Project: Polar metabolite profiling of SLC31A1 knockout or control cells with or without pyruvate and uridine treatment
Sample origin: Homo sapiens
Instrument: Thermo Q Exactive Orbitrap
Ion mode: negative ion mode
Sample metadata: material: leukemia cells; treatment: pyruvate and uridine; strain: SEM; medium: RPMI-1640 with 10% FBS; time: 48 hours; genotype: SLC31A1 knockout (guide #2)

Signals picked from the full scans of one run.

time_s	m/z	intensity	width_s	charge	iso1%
1082	966.018	1.3e5	7	-	-
1082	122.931	1.2e5	12	-	-
1082	478.858	9.9e4	11	-	-
1082	294.769	9.8e4	10	-	-
1082	439.863	9.6e4	3	-	-
1082	229.966	9.4e4	9	-	-
1082	227.202	7.6e4	4	-	-
1085	825.065	1.6e5	6	-	-
1085	91.639	1.3e5	6	-	-
1085	122.025	1.2e5	6	-	-
1085	99.020	8.0e4	7	-	-
1087	162.953	4.8e5	9	-	-
1087	162.954	4.2e5	6	-	-
1087	122.972	1.6e5	7	-	-
1087	759.411	1.6e5	6	-	-
1087	200.958	1.2e5	18	-	-
1087	587.799	1.2e5	12	-	-
1087	115.076	1.1e5	4	-	-
1087	873.718	1.0e5	6	-	-
1087	182.005	9.0e4	12	-	-
1087	131.035	8.3e4	6	-	-
1087	242.946	8.3e4	3	-	-
1088	693.766	3.6e5	8	-	-
1088	746.747	3.0e5	9	-	-
1088	567.802	2.2e5	9	-	-
1088	799.730	2.2e5	7	-	-
1088	852.716	2.0e5	9	-	-
1088	832.715	2.0e5	9	-	-
1088	122.963	1.9e5	7	-	-
1088	102.990	9.4e4	10	-	-
1089	620.786	3.8e5	9	1	14
1089	640.783	2.8e5	9	1	22
1090	138.020	1.3e6	107	-	-
1090	375.869	8.5e5	12	1	9
1090	673.770	3.6e5	9	1	25
1090	726.752	3.3e5	12	-	-
1090	779.736	2.6e5	9	-	-
1090	409.357	1.6e5	6	-	-
1090	774.733	1.5e5	9	-	-
1090	461.837	1.3e5	9	-	-
